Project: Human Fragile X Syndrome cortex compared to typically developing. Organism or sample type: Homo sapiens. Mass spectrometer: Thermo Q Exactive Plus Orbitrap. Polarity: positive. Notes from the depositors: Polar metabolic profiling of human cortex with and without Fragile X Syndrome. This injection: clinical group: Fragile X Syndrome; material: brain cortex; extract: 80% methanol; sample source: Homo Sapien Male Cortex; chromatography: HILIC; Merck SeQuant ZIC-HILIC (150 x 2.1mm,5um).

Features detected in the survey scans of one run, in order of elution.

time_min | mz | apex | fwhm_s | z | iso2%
0.34 | 160.076 | 4.2e4 | 32 | - | -
0.34 | 93.041 | 3.3e4 | 9 | - | -
0.39 | 105.045 | 2.3e4 | 7 | - | -
0.41 | 90.092 | 6.4e5 | 6 | - | -
0.41 | 75.100 | 6.2e5 | 6 | - | -
0.41 | 114.128 | 6.2e5 | 6 | - | -
0.41 | 278.038 | 4.9e5 | 6 | - | -
0.41 | 243.185 | 3.1e5 | 26 | - | -
0.41 | 444.404 | 2.8e5 | 28 | - | -
0.41 | 73.077 | 2.5e5 | 6 | - | -
0.41 | 85.077 | 2.3e5 | 12 | - | -
0.41 | 158.083 | 2.2e5 | 6 | - | -
0.41 | 280.036 | 2.2e5 | 6 | - | -
0.41 | 232.040 | 2.2e5 | 10 | - | -
0.41 | 99.092 | 2.1e5 | 12 | - | -
0.41 | 198.080 | 2.0e5 | 6 | - | -
0.41 | 101.108 | 1.6e5 | 12 | - | -
0.41 | 153.139 | 1.5e5 | 10 | - | -
0.41 | 458.384 | 1.2e5 | 13 | - | -
0.41 | 127.062 | 9.7e4 | 7 | - | -
0.41 | 136.112 | 9.4e4 | 12 | - | -
0.41 | 171.143 | 5.5e4 | 6 | - | -
0.41 | 160.170 | 4.3e4 | 42 | - | -
0.41 | 138.103 | 4.2e4 | 25 | - | -
0.41 | 196.080 | 4.0e4 | 13 | - | -
0.41 | 103.087 | 3.9e4 | 26 | - | -
0.41 | 163.098 | 3.7e4 | 23 | - | -
0.41 | 240.232 | 3.4e4 | 19 | - | -
0.44 | 140.070 | 3.4e4 | 45 | - | -
0.44 | 82.014 | 2.2e4 | 7 | - | -
0.46 | 154.098 | 3.5e4 | 19 | - | -
0.46 | 174.112 | 2.1e4 | 13 | - | -
0.49 | 227.125 | 7.2e4 | 12 | - | -
0.49 | 558.561 | 6.2e4 | 15 | - | -
0.49 | 114.063 | 4.2e4 | 15 | - | -
0.49 | 263.081 | 3.1e4 | 16 | - | -
0.49 | 246.134 | 2.9e4 | 13 | - | -
0.51 | 224.914 | 4.6e5 | 6 | - | -
0.51 | 226.913 | 4.0e5 | 6 | - | -
0.51 | 105.954 | 3.9e5 | 6 | - | -
0.51 | 121.966 | 1.7e5 | 6 | - | -
0.51 | 131.962 | 9.1e4 | 13 | - | -
0.51 | 145.979 | 6.3e4 | 13 | - | -
0.51 | 339.264 | 3.0e4 | 13 | - | -
0.51 | 120.091 | 2.9e4 | 34 | - | -
0.54 | 225.123 | 3.1e4 | 26 | - | -
0.54 | 270.242 | 2.9e4 | 16 | - | -
0.54 | 148.097 | 2.3e4 | 13 | - | -
0.58 | 158.083 | 1.2e5 | 7 | - | -
0.58 | 327.073 | 1.2e5 | 19 | - | -
0.63 | 371.081 | 9.8e4 | 34 | - | -
0.63 | 399.250 | 3.5e4 | 31 | - | -
0.63 | 235.206 | 3.0e4 | 10 | - | -
0.63 | 121.101 | 2.1e4 | 20 | - | -
0.66 | 435.167 | 4.9e5 | 15 | - | -
0.66 | 105.954 | 4.6e5 | 6 | - | -
0.66 | 216.157 | 3.8e5 | 26 | - | -
0.66 | 145.986 | 3.7e5 | 6 | - | -
0.66 | 200.143 | 3.1e5 | 25 | - | -
0.66 | 131.064 | 3.1e5 | 28 | - | -
0.66 | 224.914 | 2.9e5 | 6 | - | -
0.66 | 226.913 | 2.7e5 | 6 | - | -
0.66 | 274.097 | 2.4e5 | 10 | - | -
0.66 | 437.165 | 2.3e5 | 22 | - | -
0.66 | 186.114 | 1.1e5 | 20 | - | -
0.66 | 276.096 | 1.1e5 | 15 | - | -
0.66 | 383.117 | 8.9e4 | 35 | - | -
0.66 | 465.196 | 7.0e4 | 20 | - | -
0.66 | 124.039 | 4.7e4 | 50 | - | -
0.66 | 153.102 | 4.6e4 | 47 | - | -
0.66 | 97.040 | 4.0e4 | 19 | - | -
0.66 | 170.060 | 3.9e4 | 15 | - | -
0.66 | 107.086 | 3.2e4 | 22 | - | -
0.66 | 191.111 | 3.1e4 | 13 | - | -
0.68 | 137.096 | 2.5e4 | 15 | - | -
0.68 | 177.086 | 2.4e4 | 13 | - | -
0.71 | 215.094 | 3.7e4 | 23 | - | -
0.73 | 411.094 | 1.8e5 | 19 | - | -
0.73 | 369.083 | 1.6e5 | 16 | - | -
0.73 | 413.092 | 1.1e5 | 32 | - | -
0.73 | 158.083 | 1.1e5 | 9 | - | -
0.73 | 262.144 | 3.6e4 | 29 | - | -
0.73 | 106.087 | 2.9e4 | 23 | - | -
0.75 | 181.122 | 2.9e4 | 29 | - | -
0.78 | 118.082 | 5.7e4 | 29 | - | -
0.78 | 121.065 | 4.1e4 | 23 | - | -
0.78 | 185.082 | 4.1e4 | 22 | - | -
0.78 | 124.112 | 3.9e4 | 31 | - | -
0.78 | 140.107 | 3.8e4 | 20 | - | -
0.78 | 160.097 | 3.5e4 | 38 | - | -
0.78 | 82.066 | 3.1e4 | 13 | - | -
0.78 | 664.456 | 3.0e4 | 13 | - | -
0.78 | 143.040 | 2.8e4 | 35 | - | -
0.78 | 79.042 | 2.6e4 | 7 | - | -
0.78 | 161.111 | 2.4e4 | 7 | - | -
0.80 | 174.149 | 3.4e4 | 10 | - | -
0.80 | 536.165 | 3.2e4 | 26 | - | -
0.83 | 147.076 | 2.9e4 | 16 | - | -
0.83 | 212.033 | 2.4e4 | 10 | - | -
0.88 | 425.128 | 1.5e5 | 35 | - | -
0.88 | 118.090 | 4.9e4 | 70 | - | -
0.88 | 195.113 | 3.1e4 | 9 | - | -
0.90 | 130.061 | 4.1e4 | 25 | - | -
0.90 | 130.164 | 3.3e4 | 23 | - | -
0.92 | 405.199 | 3.7e4 | 17 | - | -
0.92 | 343.295 | 3.7e4 | 26 | - | -
0.92 | 136.084 | 3.4e4 | 28 | - | -
0.92 | 168.102 | 3.2e4 | 26 | - | -
0.92 | 246.134 | 3.1e4 | 25 | - | -
0.92 | 222.116 | 2.4e4 | 13 | - | -
0.92 | 183.070 | 2.4e4 | 13 | - | -
0.95 | 152.022 | 1.5e5 | 13 | - | -
0.95 | 352.182 | 1.4e5 | 36 | - | -
0.95 | 325.153 | 4.9e4 | 20 | - | -
0.95 | 155.081 | 3.7e4 | 32 | - | -
0.95 | 200.128 | 3.6e4 | 20 | - | -
0.95 | 163.098 | 3.0e4 | 10 | - | -
0.95 | 170.093 | 2.9e4 | 29 | - | -
0.97 | 226.913 | 3.2e5 | 16 | - | -
0.97 | 212.105 | 5.6e4 | 39 | - | -
0.97 | 177.127 | 3.7e4 | 17 | - | -
0.97 | 212.087 | 3.2e4 | 15 | - | -
0.97 | 151.075 | 3.0e4 | 32 | - | -
1.00 | 278.038 | 5.9e5 | 10 | 1 | 45
1.00 | 105.954 | 5.6e5 | 9 | - | -
1.00 | 217.014 | 4.5e5 | 7 | - | -
1.00 | 224.914 | 3.6e5 | 12 | - | -
1.00 | 274.097 | 3.0e5 | 6 | - | -
1.00 | 290.074 | 2.7e5 | 13 | - | -
1.00 | 236.028 | 2.7e5 | 15 | - | -
1.00 | 200.143 | 2.7e5 | 12 | - | -
1.00 | 423.130 | 2.6e5 | 17 | - | -
1.00 | 219.013 | 2.1e5 | 12 | - | -
1.00 | 369.084 | 2.1e5 | 13 | - | -
1.00 | 382.041 | 1.8e5 | 6 | - | -
1.00 | 127.123 | 1.6e5 | 15 | - | -
1.00 | 276.096 | 1.6e5 | 7 | - | -
1.00 | 213.138 | 1.5e5 | 13 | - | -
1.00 | 381.120 | 1.5e5 | 16 | - | -
1.00 | 198.079 | 1.4e5 | 7 | - | -
1.00 | 291.045 | 1.3e5 | 17 | - | -
1.00 | 238.026 | 1.2e5 | 13 | - | -
1.00 | 292.072 | 1.1e5 | 20 | - | -
1.00 | 229.170 | 1.1e5 | 15 | - | -
1.00 | 221.034 | 9.6e4 | 12 | - | -
1.00 | 317.947 | 8.4e4 | 9 | - | -
1.00 | 108.081 | 8.2e4 | 12 | - | -
1.00 | 171.156 | 7.6e4 | 20 | - | -
1.00 | 187.107 | 6.3e4 | 55 | - | -
1.00 | 384.039 | 5.5e4 | 13 | - | -
1.00 | 211.126 | 4.3e4 | 12 | - | -
1.00 | 170.165 | 4.0e4 | 9 | - | -
1.00 | 301.141 | 3.7e4 | 66 | - | -
1.00 | 160.076 | 3.4e4 | 28 | - | -
1.00 | 391.284 | 3.3e4 | 50 | - | -
1.00 | 182.081 | 3.1e4 | 23 | - | -
1.02 | 111.092 | 6.2e5 | 16 | 1 | -
1.02 | 139.123 | 4.6e5 | 15 | - | -
1.02 | 435.167 | 4.5e5 | 10 | - | -
1.02 | 156.158 | 4.0e5 | 13 | - | -
1.02 | 183.186 | 3.6e5 | 16 | - | -
1.02 | 289.047 | 2.7e5 | 7 | - | -
1.02 | 243.185 | 2.6e5 | 15 | - | -
1.02 | 198.128 | 2.5e5 | 15 | - | -
1.02 | 444.404 | 2.1e5 | 12 | - | -
1.02 | 183.095 | 1.9e5 | 17 | - | -
1.02 | 191.085 | 1.7e5 | 16 | - | -
1.02 | 182.190 | 1.5e5 | 16 | - | -
1.02 | 463.198 | 1.4e5 | 9 | - | -
1.02 | 202.122 | 1.2e5 | 12 | - | -
1.02 | 225.138 | 8.3e4 | 17 | - | -
1.02 | 114.062 | 7.6e4 | 15 | - | -
1.02 | 123.092 | 7.4e4 | 15 | - | -
1.02 | 197.165 | 7.3e4 | 45 | - | -
1.02 | 214.159 | 6.7e4 | 13 | - | -
1.02 | 217.107 | 6.7e4 | 54 | - | -
1.02 | 160.170 | 6.1e4 | 10 | - | -
1.02 | 465.196 | 6.0e4 | 20 | - | -
1.02 | 114.063 | 5.0e4 | 12 | - | -
1.02 | 164.107 | 4.9e4 | 63 | - | -
1.02 | 138.103 | 4.1e4 | 35 | - | -
1.02 | 142.159 | 3.9e4 | 22 | - | -
1.02 | 160.103 | 3.7e4 | 31 | - | -
1.02 | 208.133 | 3.6e4 | 17 | - | -
1.02 | 231.149 | 3.5e4 | 10 | - | -
1.02 | 214.180 | 3.5e4 | 13 | - | -
1.02 | 165.139 | 3.3e4 | 13 | - | -
1.02 | 93.041 | 3.1e4 | 35 | - | -
1.05 | 222.112 | 5.1e4 | 36 | - | -
1.05 | 213.185 | 4.2e4 | 51 | - | -
1.05 | 82.014 | 3.7e4 | 34 | - | -
1.05 | 383.330 | 3.7e4 | 33 | - | -
1.07 | 121.966 | 1.9e5 | 16 | - | -
1.07 | 98.072 | 1.6e5 | 17 | - | -
1.07 | 171.157 | 6.9e4 | 17 | - | -
1.07 | 103.087 | 3.8e4 | 22 | - | -
1.07 | 279.232 | 3.5e4 | 39 | - | -
1.07 | 167.093 | 3.1e4 | 20 | - | -
1.09 | 125.096 | 3.0e4 | 32 | - | -
1.12 | 109.065 | 2.4e4 | 17 | - | -
